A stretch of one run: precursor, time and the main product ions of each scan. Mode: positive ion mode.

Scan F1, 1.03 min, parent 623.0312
m_z = { 289.9447,331.9549,351.9596,393.9702,413.9776,415.9730,455.9890,457.9846,475.9930,477.9882,540.0070,541.0113,558.0172,623.0364 };
rel_int = { 0.07,0.12,0.09,0.24,0.16,0.15,0.21,0.06,0.23,0.37,1.00,0.14,0.34,0.95 };

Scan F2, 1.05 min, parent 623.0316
m_z = { 289.9434,331.9539,351.9604,393.9698,413.9771,415.9724,455.9870,457.9842,475.9927,477.9908,540.0070,541.0107,558.0178,623.0339 };
rel_int = { 0.08,0.12,0.08,0.24,0.17,0.16,0.23,0.07,0.21,0.39,1.00,0.11,0.31,0.93 };

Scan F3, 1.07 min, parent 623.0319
m_z = { 289.9417,331.9521,351.9572,393.9678,413.9749,415.9704,455.9848,457.9784,475.9908,477.9857,540.0027,541.0070,558.0148,623.0283 };
rel_int = { 0.07,0.13,0.10,0.20,0.15,0.14,0.19,0.06,0.23,0.37,1.00,0.12,0.31,0.94 };

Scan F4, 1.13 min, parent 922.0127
m_z = { 264.1211,273.0767,299.1467,299.1705,302.0293,331.0997,369.1522,427.9847,433.9265,479.2142,513.1074,643.9858,820.1358,922.0096 };
rel_int = { 0.05,0.06,0.06,0.06,0.06,0.05,0.06,0.05,0.05,0.05,0.08,0.11,0.06,1.00 };

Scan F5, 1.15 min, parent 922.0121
m_z = { 179.0338,185.0309,211.0921,263.1632,304.0720,305.1051,473.0331,510.0881,559.4189,613.1078,622.0228,640.9914,789.9691,922.0112 };
rel_int = { 0.06,0.05,0.05,0.06,0.08,0.13,0.07,0.06,0.05,0.06,0.05,0.06,0.06,1.00 };

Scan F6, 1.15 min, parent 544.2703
m_z = { 127.0354,140.0755,145.0483,184.0924,185.1010,186.1034,187.0062,228.0818,247.0937,299.1826,330.0883,500.2807,501.2861,544.2745 };
rel_int = { 0.16,0.11,0.07,0.56,1.00,0.25,0.07,0.09,0.08,0.08,0.07,0.47,0.08,0.11 };

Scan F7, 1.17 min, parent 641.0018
m_z = { 189.0040,204.9725,209.0368,209.0805,217.0150,275.0532,305.0978,361.0569,469.0320,496.1393,602.0280,603.0372,622.0154,640.9927 };
rel_int = { 0.14,0.14,0.14,0.12,0.14,0.13,0.12,0.17,0.12,0.14,1.00,0.34,0.15,0.40 };

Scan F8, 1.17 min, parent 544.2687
m_z = { 127.0354,146.0457,184.0919,185.0988,186.0880,186.1096,197.0413,228.0827,229.0896,290.1020,317.0912,500.2766,501.2741,544.2684 };
rel_int = { 0.14,0.09,0.56,1.00,0.08,0.18,0.06,0.07,0.09,0.06,0.07,0.36,0.16,0.07 };

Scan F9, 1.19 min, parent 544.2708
m_z = { 127.0337,145.0486,159.0379,184.0907,185.0975,186.1115,227.1292,229.0858,230.0947,482.2587,498.2734,500.2652,501.2785,544.2762 };
rel_int = { 0.20,0.09,0.09,0.68,1.00,0.51,0.08,0.14,0.10,0.08,0.08,0.41,0.13,0.08 };

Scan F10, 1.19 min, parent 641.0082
m_z = { 124.0066,219.0812,250.0697,267.0869,293.1061,302.0246,335.0082,405.0706,436.9520,521.8104,581.9991,601.9934,602.0273,603.0210 };
rel_int = { 0.24,0.19,0.19,0.25,0.22,0.26,0.20,0.20,0.23,0.19,0.30,0.69,1.00,0.45 };

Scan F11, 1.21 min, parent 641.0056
m_z = { 298.0042,326.9216,371.1059,396.9451,398.0980,417.1715,517.9988,540.0146,602.0206,603.0081,603.0449,641.0085 };
rel_int = { 0.15,0.14,0.16,0.14,0.17,0.17,0.15,0.15,1.00,0.14,0.23,0.14 };

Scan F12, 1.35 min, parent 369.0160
m_z = { 131.0926,136.0648,138.9864,155.0173,175.0732,192.0674,193.0762,196.0662,238.0708,243.1373,326.0968,349.1176,355.9286,367.1484 };
rel_int = { 0.08,0.08,0.06,0.06,0.06,1.00,0.13,0.08,0.27,0.06,0.06,0.07,0.06,0.07 };

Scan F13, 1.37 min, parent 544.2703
m_z = { 127.0351,145.0454,171.0294,184.0922,185.1001,186.1072,187.0973,228.0851,229.0849,230.1087,423.2016,500.2770,501.2822,544.2635 };
rel_int = { 0.21,0.07,0.05,0.61,1.00,0.31,0.07,0.06,0.08,0.04,0.04,0.32,0.15,0.10 };

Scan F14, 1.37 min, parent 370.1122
m_z = { 137.0005,147.0548,192.0668,193.0712,194.0742,238.0740,262.0660,267.0966,309.9421,313.1569,355.1711 };
rel_int = { 0.05,0.04,1.00,0.11,0.04,0.12,0.04,0.04,0.05,0.05,0.04 };

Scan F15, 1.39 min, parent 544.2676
m_z = { 127.0354,151.0806,184.0667,184.0939,185.0999,186.1054,187.0953,228.0841,230.0974,423.1962,500.2233,500.2763,501.2777,502.2675 };
rel_int = { 0.17,0.05,0.04,0.60,1.00,0.41,0.10,0.04,0.06,0.06,0.04,0.41,0.11,0.07 };

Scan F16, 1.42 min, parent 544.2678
m_z = { 127.0392,145.0447,171.0273,184.0934,185.0983,186.1071,187.1037,228.0803,229.0870,230.0950,423.1922,500.2802,501.2840,544.2757 };
rel_int = { 0.19,0.07,0.10,0.62,1.00,0.49,0.10,0.10,0.08,0.09,0.07,0.65,0.12,0.12 };

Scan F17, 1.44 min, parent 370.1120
m_z = { 192.0669,193.0653,238.0725 };
rel_int = { 1.00,0.09,0.11 };

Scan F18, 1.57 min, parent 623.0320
m_z = { 289.9431,331.9515,351.9593,393.9675,413.9732,415.9699,455.9847,457.9833,475.9910,477.9861,540.0035,541.0068,558.0144,623.0285 };
rel_int = { 0.07,0.12,0.09,0.24,0.14,0.15,0.19,0.07,0.21,0.39,1.00,0.12,0.35,1.00 };

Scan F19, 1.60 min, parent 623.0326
m_z = { 289.9441,331.9522,351.9604,393.9714,413.9788,415.9724,455.9886,457.9828,475.9942,477.9893,540.0071,541.0101,558.0163,623.0344 };
rel_int = { 0.08,0.13,0.12,0.26,0.16,0.14,0.21,0.06,0.25,0.41,1.00,0.12,0.37,0.90 };

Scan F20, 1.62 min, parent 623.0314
m_z = { 289.9446,331.9543,351.9610,393.9706,413.9781,415.9714,455.9890,457.9814,475.9939,477.9876,540.0049,541.0079,558.0150,623.0297 };
rel_int = { 0.08,0.11,0.09,0.21,0.14,0.15,0.17,0.07,0.21,0.37,1.00,0.12,0.31,0.98 };

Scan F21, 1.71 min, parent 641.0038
m_z = { 213.1246,228.9682,238.0685,294.0945,310.1773,349.1303,391.0986,402.9704,426.1549,524.9849,542.5300,602.0267,603.0414,622.0204 };
rel_int = { 0.14,0.09,0.10,0.08,0.13,0.08,0.08,0.08,0.08,0.08,0.10,1.00,0.14,0.10 };

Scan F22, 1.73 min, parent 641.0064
m_z = { 188.0070,284.1516,310.1818,326.1837,365.0043,376.0907,377.1225,492.1414,510.1025,538.0066,539.9972,602.0270,603.0405,641.0038 };
rel_int = { 0.07,0.07,0.07,0.08,0.07,0.07,0.10,0.08,0.07,0.07,0.11,1.00,0.20,0.12 };

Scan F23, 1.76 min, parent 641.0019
m_z = { 202.0545,285.0511,300.9721,311.1172,352.0222,383.0133,498.0084,518.0009,538.0069,539.0283,582.0027,602.0208,602.0784,602.9968 };
rel_int = { 0.09,0.08,0.09,0.11,0.08,0.10,0.13,0.13,0.09,0.09,0.13,1.00,0.32,0.11 };

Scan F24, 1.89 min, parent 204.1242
m_z = { 105.0753,120.0493,128.0598,131.0437,131.8692,141.1321,147.0348,147.0582,147.0892,148.0466,151.0411,176.0469,186.1169,193.0473 };
rel_int = { 0.06,0.09,0.08,0.06,0.07,0.05,0.07,1.00,0.05,0.17,0.06,0.06,0.05,0.06 };

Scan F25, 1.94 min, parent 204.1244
m_z = { 104.0552,113.9578,116.9793,129.0476,131.0923,132.0510,144.1004,147.0587,148.0571,171.0285,185.0439,188.9669,189.9691,196.0328 };
rel_int = { 0.05,0.04,0.05,0.11,0.06,0.08,0.05,1.00,0.07,0.04,0.06,0.04,0.04,0.05 };

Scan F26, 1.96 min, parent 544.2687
m_z = { 113.1103,127.0385,145.0461,171.0764,184.0920,185.0997,186.1094,235.1206,284.1815,373.1625,423.2100,500.2877,501.2832,502.2715 };
rel_int = { 0.06,0.28,0.14,0.06,0.24,1.00,0.27,0.06,0.06,0.08,0.08,0.50,0.22,0.07 };

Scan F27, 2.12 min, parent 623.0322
m_z = { 289.9428,331.9534,351.9597,393.9702,413.9761,415.9712,455.9869,457.9836,475.9950,477.9874,540.0060,541.0075,558.0171,623.0314 };
rel_int = { 0.06,0.14,0.09,0.23,0.17,0.16,0.22,0.06,0.24,0.43,1.00,0.12,0.37,0.93 };

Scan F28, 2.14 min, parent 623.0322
m_z = { 289.9430,331.9531,351.9591,393.9707,413.9770,415.9721,455.9867,457.9816,475.9920,477.9884,540.0056,541.0089,558.0164,623.0324 };
rel_int = { 0.08,0.16,0.09,0.24,0.15,0.16,0.21,0.07,0.25,0.45,1.00,0.12,0.36,0.95 };

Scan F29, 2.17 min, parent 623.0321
m_z = { 289.9438,331.9532,351.9578,393.9704,413.9760,415.9726,455.9858,457.9818,475.9929,477.9886,540.0049,541.0080,558.0164,623.0323 };
rel_int = { 0.08,0.11,0.09,0.22,0.16,0.13,0.18,0.06,0.22,0.38,1.00,0.12,0.36,0.94 };

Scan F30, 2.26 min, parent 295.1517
m_z = { 143.0769,173.1032,179.0392,185.0520,196.0831,207.1049,216.0438,233.0638,236.2042,241.1029,248.8752,249.0911,277.0700,295.1525 };
rel_int = { 0.07,0.08,0.12,0.07,0.11,0.14,0.08,0.07,0.07,0.07,0.06,0.07,0.07,1.00 };

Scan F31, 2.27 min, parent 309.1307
m_z = { 107.0917,109.0787,120.0992,131.0855,134.0261,146.0647,161.0862,191.0293,203.0725,237.0406,251.0572,260.1038,264.0834,309.1326 };
rel_int = { 0.05,0.05,0.08,0.05,0.05,0.05,0.05,0.04,0.07,0.05,0.06,0.05,0.05,1.00 };

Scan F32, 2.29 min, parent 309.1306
m_z = { 107.0929,111.0807,148.0548,151.0444,157.0538,161.0612,177.1695,185.0957,213.1182,215.0002,245.0821,246.1564,307.0869,309.1332 };
rel_int = { 0.09,0.09,0.11,0.08,0.07,0.07,0.08,0.07,0.09,0.07,0.09,0.08,0.07,1.00 };

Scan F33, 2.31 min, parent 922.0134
m_z = { 125.0689,147.0557,293.1351,301.0736,302.0741,303.0967,527.0822,613.2435,624.5723,637.1649,922.0130 };
rel_int = { 0.06,0.04,0.06,1.00,0.16,0.07,0.04,0.04,0.06,0.04,0.99 };

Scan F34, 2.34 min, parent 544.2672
m_z = { 127.0359,145.0475,184.0937,185.0989,186.1024,267.1163,301.0736,302.0752,309.1279,441.2090,498.2551,500.2771,501.2876,502.2844 };
rel_int = { 0.18,0.31,0.18,0.70,0.14,0.17,0.13,0.08,0.11,0.07,0.10,1.00,0.23,0.07 };

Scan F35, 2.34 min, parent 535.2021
m_z = { 220.0977,221.0992,248.0884,255.1244,267.1176,293.1340,352.1369,353.1417 };
rel_int = { 1.00,0.11,0.09,0.06,0.04,0.05,0.30,0.08 };

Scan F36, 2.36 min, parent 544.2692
m_z = { 127.0343,145.0440,184.0913,185.1004,186.1045,265.1031,267.1158,301.0790,423.1900,441.2106,498.2643,500.2780,501.2766,502.2749 };
rel_int = { 0.14,0.20,0.09,0.67,0.16,0.09,0.08,0.11,0.07,0.10,0.10,1.00,0.14,0.12 };

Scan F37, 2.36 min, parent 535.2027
m_z = { 220.0977,221.1032,248.0932,352.1386,353.1426,403.1669 };
rel_int = { 1.00,0.15,0.04,0.35,0.09,0.04 };

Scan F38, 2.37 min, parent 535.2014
m_z = { 220.0971,221.1010,248.0916,352.1354,353.1391 };
rel_int = { 1.00,0.16,0.07,0.29,0.05 };

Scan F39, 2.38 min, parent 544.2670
m_z = { 126.0271,127.0350,145.0497,184.0872,185.0991,186.1029,267.1224,301.0799,423.1987,441.2053,500.2781,501.2838,502.2682,544.2661 };
rel_int = { 0.09,0.36,0.18,0.10,0.63,0.15,0.22,0.10,0.14,0.08,1.00,0.25,0.09,0.11 };

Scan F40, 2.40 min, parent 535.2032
m_z = { 220.0978,221.1020,248.0908,352.1388,353.1441 };
rel_int = { 1.00,0.14,0.05,0.30,0.07 };

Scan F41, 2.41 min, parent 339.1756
m_z = { 95.0692,109.0719,122.0962,156.0607,166.0466,172.0103,188.0918,209.0343,212.1662,286.1002,303.0486,322.1439,337.1589,339.1772 };
rel_int = { 0.07,0.08,0.07,0.07,0.10,0.06,0.07,0.07,0.06,0.06,0.07,0.14,0.11,1.00 };

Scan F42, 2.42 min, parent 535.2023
m_z = { 220.0977,221.0997,248.0910,352.1390,353.1385 };
rel_int = { 1.00,0.12,0.07,0.30,0.06 };

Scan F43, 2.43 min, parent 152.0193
m_z = { 97.0161,110.0689,112.0487,121.0509,124.0154,125.0120,134.0103,152.0188 };
rel_int = { 0.07,0.06,0.06,0.05,0.07,0.07,0.07,1.00 };

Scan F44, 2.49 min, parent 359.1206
m_z = { 120.0886,181.0434,182.0595,183.1036,217.0799,236.0687,237.0734,271.1056,272.0901,317.1166,318.1190,331.1013,357.1859,359.1192 };
rel_int = { 0.07,0.09,0.06,0.08,0.08,0.06,0.07,1.00,0.74,0.06,0.07,0.08,0.20,0.68 };

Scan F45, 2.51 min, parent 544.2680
m_z = { 127.0355,145.0457,183.0639,184.0923,185.1013,186.1075,267.1224,268.1156,301.0734,423.1966,441.2000,498.2573,500.2767,501.2818 };
rel_int = { 0.22,0.13,0.10,0.06,0.41,0.11,0.09,0.32,0.08,0.12,0.05,0.06,1.00,0.26 };

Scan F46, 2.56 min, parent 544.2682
m_z = { 127.0365,129.0318,145.0448,184.0925,185.0991,186.1084,267.1208,268.1146,269.0966,301.0749,423.1998,482.2727,500.2783,501.2853 };
rel_int = { 0.40,0.08,0.16,0.11,0.40,0.12,0.29,0.12,0.11,0.23,0.17,0.16,1.00,0.21 };

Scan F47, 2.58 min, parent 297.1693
m_z = { 107.0919,123.0831,131.0885,133.0676,147.0457,149.0630,151.0758,165.0594,167.0741,169.0877,177.0566,187.0758,261.1463,279.1563 };
rel_int = { 0.20,0.18,0.22,0.35,0.17,1.00,0.45,0.25,0.39,0.40,0.23,0.20,0.18,0.23 };

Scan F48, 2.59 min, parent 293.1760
m_z = { 99.0481,102.0964,123.1217,145.0533,145.0970,149.0621,151.0804,167.0709,189.1271,191.1130,201.0892,202.1077,203.1170,293.1729 };
rel_int = { 0.08,0.46,0.32,0.36,0.08,0.21,0.07,0.12,0.10,0.07,0.09,1.00,0.07,0.29 };

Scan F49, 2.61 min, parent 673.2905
m_z = { 249.1229,271.1034,291.1332,319.1240,337.1399,359.1202,360.1245 };
rel_int = { 0.12,0.11,0.14,0.04,0.15,1.00,0.17 };

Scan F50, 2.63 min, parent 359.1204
m_z = { 138.0556,167.0662,184.0644,187.0940,213.1257,219.0327,271.1072,272.0905,272.1118,317.1076,339.1873,341.1920,357.1842,359.1199 };
rel_int = { 0.06,0.07,0.11,0.07,0.10,0.07,1.00,0.38,0.27,0.18,0.05,0.06,0.19,0.60 };

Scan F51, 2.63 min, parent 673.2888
m_z = { 271.1062,291.1338,337.1368,355.1726,357.1847,359.1207,360.1244,361.1344 };
rel_int = { 0.14,0.06,0.07,0.04,0.07,1.00,0.16,0.04 };

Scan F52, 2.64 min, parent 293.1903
m_z = { 102.0963,123.1217,128.1069,145.0518,149.0631,151.0824,184.1695,193.1297,195.0708,202.1087,203.1092,211.0540,228.1240,235.1340 };
rel_int = { 0.33,0.20,0.06,0.16,0.11,0.05,0.07,0.06,0.05,1.00,0.10,0.05,0.07,0.07 };

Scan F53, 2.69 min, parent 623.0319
m_z = { 289.9435,331.9520,351.9590,393.9702,413.9756,415.9727,455.9870,457.9822,475.9922,477.9882,540.0052,541.0083,558.0159,623.0314 };
rel_int = { 0.08,0.10,0.09,0.21,0.14,0.15,0.19,0.07,0.23,0.37,1.00,0.12,0.35,0.89 };

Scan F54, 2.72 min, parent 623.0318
m_z = { 289.9431,331.9533,351.9589,393.9697,413.9775,415.9727,455.9857,457.9822,475.9919,477.9886,540.0064,541.0105,558.0160,623.0326 };
rel_int = { 0.08,0.14,0.10,0.24,0.14,0.15,0.21,0.06,0.23,0.41,1.00,0.10,0.33,0.94 };

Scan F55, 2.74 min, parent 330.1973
m_z = { 110.0754,116.0784,166.0635,209.1400,213.1249,233.1407,237.1358,238.1372,251.1506,261.1350,262.1366,279.1446,284.0923,330.1926 };
rel_int = { 0.30,0.26,0.47,0.12,0.26,0.22,1.00,0.12,0.14,0.64,0.14,0.24,0.20,0.15 };

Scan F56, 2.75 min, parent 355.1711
m_z = { 113.0436,152.0541,182.0483,183.1142,206.0572,208.0622,209.0668,236.1774,267.0733,277.0442,337.1577,339.1677,353.1546,355.1699 };
rel_int = { 0.05,0.07,0.06,0.08,0.08,0.39,0.06,0.06,0.05,0.06,0.06,0.11,0.36,1.00 };

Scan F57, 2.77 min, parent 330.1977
m_z = { 110.0734,116.1112,166.0627,213.1257,220.1065,233.1445,237.1344,238.1343,261.1377,279.1379,284.0909,285.0971,328.1823,330.1933 };
rel_int = { 0.19,0.30,0.37,0.27,0.18,0.22,1.00,0.21,0.54,0.21,0.81,0.24,0.18,0.30 };

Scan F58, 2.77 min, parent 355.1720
m_z = { 137.0631,167.0314,169.1017,173.0982,187.1114,205.0532,208.0580,222.0372,223.0623,237.0976,335.1197,337.1665,353.1537,355.1689 };
rel_int = { 0.05,0.12,0.08,0.07,0.05,0.07,0.06,0.05,0.05,0.05,0.05,0.06,0.23,1.00 };

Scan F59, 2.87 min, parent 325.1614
m_z = { 134.0632,137.0495,148.0393,148.0801,161.1005,168.0157,207.1347,220.1011,262.1432,306.1692,307.1755,308.1729,323.1829,325.1608 };
rel_int = { 0.05,0.05,0.06,0.10,0.05,0.05,0.05,0.16,0.17,1.00,0.20,0.05,0.09,0.39 };

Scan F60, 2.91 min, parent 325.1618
m_z = { 107.0524,123.0473,137.0653,145.0419,151.0803,157.0803,166.0540,209.0617,220.0988,221.1060,263.1376,306.1652,323.1486,325.1623 };
rel_int = { 0.10,0.10,0.08,0.09,0.11,0.12,0.16,0.09,1.00,0.15,0.09,0.17,0.18,0.56 };

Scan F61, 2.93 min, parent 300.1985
m_z = { 102.0967,123.1209,145.0529,149.0633,151.0779,159.0695,163.0723,169.0884,202.1078,203.1079,216.1249,217.1236,227.1389,239.0880 };
rel_int = { 0.29,0.36,0.18,0.09,0.20,0.27,0.10,0.13,1.00,0.15,0.51,0.12,0.13,0.10 };

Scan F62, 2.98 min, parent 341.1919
m_z = { 129.1075,133.0668,199.1121,206.0733,209.1318,227.0655,229.1418,308.1951,321.1731,323.1557,323.1870,339.1209,339.1786,341.1942 };
rel_int = { 0.04,0.05,0.05,0.05,0.04,0.05,0.05,0.04,0.09,0.07,0.17,0.04,0.30,1.00 };

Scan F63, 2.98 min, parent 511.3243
m_z = { 155.1210,156.1209,183.1153,222.0772,223.0804,232.0629,234.1123,250.0706,268.1647,269.1686,339.2010,340.2032,354.1166,424.2563 };
rel_int = { 0.29,0.06,0.38,1.00,0.09,0.06,0.20,0.08,0.55,0.07,0.30,0.06,0.10,0.09 };

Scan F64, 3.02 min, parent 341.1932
m_z = { 99.0145,136.0820,165.0512,176.0811,185.0695,209.1154,213.0671,214.1229,229.1524,321.1675,323.1810,324.1801,339.1748,341.1934 };
rel_int = { 0.02,0.02,0.03,0.02,0.02,0.02,0.03,0.02,0.06,0.02,0.20,0.04,0.12,1.00 };

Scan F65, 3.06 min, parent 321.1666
m_z = { 107.0903,123.1233,171.1206,178.0773,181.1210,227.1423,233.0375,275.1668,285.0744,291.1245,303.1637,310.1386,319.1494,321.1663 };
rel_int = { 0.02,0.02,0.01,0.02,0.02,0.02,0.02,0.02,0.01,0.02,0.04,0.01,0.12,1.00 };

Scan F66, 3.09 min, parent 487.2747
m_z = { 135.0855,145.1121,173.1099,189.1002,190.1024,206.0961,263.1624,451.2517,469.2657,470.2762,487.2797 };
rel_int = { 0.06,0.08,0.04,1.00,0.10,0.05,0.08,0.06,0.42,0.12,0.37 };

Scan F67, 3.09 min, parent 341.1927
m_z = { 131.0863,165.0563,180.1096,196.0979,213.1237,216.1217,219.1452,321.1649,321.1991,322.1719,323.1810,324.1857,339.1743,341.1920 };
rel_int = { 0.02,0.02,0.01,0.02,0.02,0.03,0.01,0.04,0.02,0.02,0.18,0.02,0.20,1.00 };

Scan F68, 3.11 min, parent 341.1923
m_z = { 124.1144,165.0458,165.0931,180.0638,180.1135,196.1001,205.1234,219.1509,321.1645,323.0601,323.1810,324.1845,339.1763,341.1921 };
rel_int = { 0.01,0.02,0.01,0.01,0.01,0.01,0.01,0.01,0.05,0.02,0.14,0.04,0.18,1.00 };

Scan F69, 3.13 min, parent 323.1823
m_z = { 112.1188,181.1175,219.0562,274.1453,278.2121,303.1573,321.1657,323.1817 };
rel_int = { 0.01,0.01,0.01,0.02,0.03,0.01,0.14,1.00 };

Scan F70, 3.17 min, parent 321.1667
m_z = { 133.0693,151.0482,179.1057,181.0810,181.1202,227.0614,228.0594,229.0788,278.2140,291.1287,305.1734,310.1382,319.1497,321.1656 };
rel_int = { 0.03,0.03,0.04,0.03,0.08,0.03,0.03,0.03,0.10,0.03,0.03,0.03,0.13,1.00 };

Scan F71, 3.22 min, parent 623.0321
m_z = { 321.1672,322.1692,323.1808,331.9531,393.9709,413.9765,415.9709,455.9875,475.9930,477.9887,540.0049,541.0101,558.0150,623.0323 };
rel_int = { 0.20,0.08,0.13,0.09,0.17,0.12,0.12,0.17,0.19,0.35,0.89,0.13,0.31,1.00 };

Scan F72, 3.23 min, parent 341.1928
m_z = { 149.0647,151.0783,165.0544,263.1623,309.1345,321.1656,323.1826,324.1854,325.1830,339.1753,341.1927 };
rel_int = { 0.01,0.01,0.03,0.01,0.01,0.02,0.16,0.02,0.01,0.07,1.00 };

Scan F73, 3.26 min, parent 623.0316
m_z = { 321.1676,322.1690,323.1818,331.9539,393.9700,413.9767,415.9721,455.9859,475.9912,477.9901,540.0054,541.0076,558.0167,623.0322 };
rel_int = { 0.19,0.09,0.15,0.12,0.22,0.14,0.15,0.21,0.23,0.40,1.00,0.09,0.33,0.95 };

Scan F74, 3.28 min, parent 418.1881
m_z = { 113.1002,120.9993,123.0842,138.0240,149.0641,151.0777,165.0585,169.0881,217.1607,227.1421,245.1552,263.1643,264.1727,281.1747 };
rel_int = { 0.27,0.35,0.23,0.24,0.46,0.94,0.47,0.81,0.24,0.17,0.49,1.00,0.32,0.80 };

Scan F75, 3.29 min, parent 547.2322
m_z = { 121.0006,130.0545,133.0720,138.0262,151.0777,169.0879,186.0248,245.1517,249.0515,250.0418,263.1638,267.0634,281.1725,341.1909 };
rel_int = { 0.17,0.19,0.14,0.72,0.28,0.36,0.23,0.24,0.38,0.27,0.41,1.00,0.32,0.16 };

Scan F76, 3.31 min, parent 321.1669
m_z = { 144.0690,146.0643,179.1052,180.1112,197.1324,218.1268,222.1399,227.1456,259.0662,260.0632,275.1595,303.1580,319.1518,321.1683 };
rel_int = { 0.25,0.13,0.44,0.20,0.11,0.12,0.10,0.10,0.29,0.15,0.32,0.10,1.00,0.97 };

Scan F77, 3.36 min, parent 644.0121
m_z = { 151.0777,281.1710,293.1271,313.2045,316.1645,321.1726,323.1909,325.1598,337.1671,341.1948,342.1949,343.1956,602.0170,644.0059 };
rel_int = { 0.11,0.09,0.12,0.10,0.08,0.12,0.08,0.08,0.09,1.00,0.17,0.14,0.08,0.09 };

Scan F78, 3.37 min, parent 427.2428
m_z = { 123.0854,127.1155,130.0531,133.0685,147.0803,149.0627,151.0779,165.0560,169.0879,217.1590,227.1428,245.1540,263.1649,281.1748 };
rel_int = { 0.21,0.17,0.48,0.26,0.33,0.39,0.80,0.30,0.59,0.20,0.19,0.48,1.00,0.43 };

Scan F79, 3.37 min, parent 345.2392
m_z = { 114.1325,115.1361,120.0846,175.1214,185.1064,233.1654,234.1695,261.1607,271.1761,288.2025,343.2025 };
rel_int = { 1.00,0.07,0.19,0.19,0.13,0.29,0.05,0.09,0.06,0.12,0.06 };

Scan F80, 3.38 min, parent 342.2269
m_z = { 114.0974,114.1316,120.0865,134.0705,151.0785,165.0589,169.0894,175.1193,185.1034,233.1664,245.1554,263.1644,288.1996,323.1833 };
rel_int = { 0.10,1.00,0.30,0.08,0.17,0.18,0.26,0.22,0.11,0.37,0.08,0.20,0.09,0.23 };

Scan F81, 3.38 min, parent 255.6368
m_z = { 100.0266,126.0285,127.0362,128.0379,139.0424,143.0302,185.0996,186.1079,187.1107,188.1031,230.0969,231.1001,235.1716 };
rel_int = { 0.04,0.04,1.00,0.07,0.07,0.04,0.18,0.94,0.13,0.05,0.38,0.04,0.06 };

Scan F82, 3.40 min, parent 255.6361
m_z = { 127.0363,128.0381,129.0318,137.0625,151.0777,165.0571,185.1002,186.1075,187.1106,188.1026,230.0960,231.0998,235.1702 };
rel_int = { 1.00,0.07,0.05,0.05,0.07,0.04,0.15,0.89,0.10,0.04,0.32,0.05,0.05 };

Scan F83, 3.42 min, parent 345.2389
m_z = { 114.1321,115.1356,120.0845,175.1214,185.1045,233.1667,261.1625,271.1793,288.2029 };
rel_int = { 1.00,0.10,0.19,0.21,0.08,0.25,0.07,0.05,0.08 };

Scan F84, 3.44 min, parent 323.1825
m_z = { 103.0612,134.1007,138.0959,145.0509,145.1129,184.1003,191.0718,202.1068,259.1689,280.2264,305.1701,308.2229,321.1694,323.1809 };
rel_int = { 0.06,0.06,0.06,0.08,0.07,0.21,0.05,0.08,0.05,1.00,0.07,0.08,0.18,0.87 };

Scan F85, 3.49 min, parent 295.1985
m_z = { 102.0987,131.0522,133.0663,135.0485,145.0526,146.0622,157.1021,159.0705,202.1068,214.1612,216.1285,242.1518,260.1657,295.1980 };
rel_int = { 0.09,0.08,0.08,0.09,0.09,0.08,0.09,0.14,0.15,0.10,0.10,0.46,0.18,1.00 };

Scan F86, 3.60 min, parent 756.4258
m_z = { 199.1097,242.1487,270.1448,271.1451,355.1969,356.2009,440.2504,441.2532,653.3610 };
rel_int = { 0.18,0.05,0.61,0.07,1.00,0.18,0.46,0.11,0.05 };

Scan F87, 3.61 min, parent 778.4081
m_z = { 162.0276,244.0963,245.1520,263.1665,281.1765,299.1017,367.2038,397.1584,399.2626,447.2345,482.1891,608.2910,693.3537,778.4050 };
rel_int = { 0.05,0.04,0.04,0.11,0.08,0.05,0.04,0.04,0.05,0.04,0.05,0.10,0.17,1.00 };

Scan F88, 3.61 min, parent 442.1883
m_z = { 116.0225,120.9996,130.0536,132.0160,151.0777,162.0234,163.0298,164.0206,165.0538,177.0544,263.1623,281.1729,284.0862 };
rel_int = { 0.11,0.13,0.06,0.04,0.04,1.00,0.04,0.04,0.06,0.05,0.10,0.04,0.05 };

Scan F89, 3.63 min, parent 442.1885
m_z = { 105.0755,116.0228,126.0613,138.0591,144.0722,144.0883,151.0404,151.0784,157.1021,162.0270,168.0669,185.1381,204.0897,263.1630 };
rel_int = { 0.11,0.23,0.17,0.59,0.21,0.15,0.12,0.13,0.12,1.00,0.17,0.13,0.17,0.20 };

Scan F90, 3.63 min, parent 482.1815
m_z = { 138.0576,144.0692,168.0669,182.0763,183.0814,184.0056,184.0874,185.1310,186.0720,204.0904,303.1588,321.1663,351.1235,353.1353 };
rel_int = { 0.41,0.14,0.15,1.00,0.16,0.35,0.14,0.57,0.15,0.21,0.17,0.23,0.14,0.14 };

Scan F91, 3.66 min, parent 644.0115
m_z = { 169.0899,214.1161,248.0637,278.1052,287.1662,314.1823,323.1800,325.1954,339.1711,341.1910,342.1927,347.1454,357.1909,644.0101 };
rel_int = { 0.10,0.08,0.09,0.08,0.08,0.09,0.14,0.09,0.14,1.00,0.19,0.08,0.09,0.14 };

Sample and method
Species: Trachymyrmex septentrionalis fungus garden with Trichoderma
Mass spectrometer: impact
Material: fungus garden
Extract: dichloromethane-methanol 2:1
Study: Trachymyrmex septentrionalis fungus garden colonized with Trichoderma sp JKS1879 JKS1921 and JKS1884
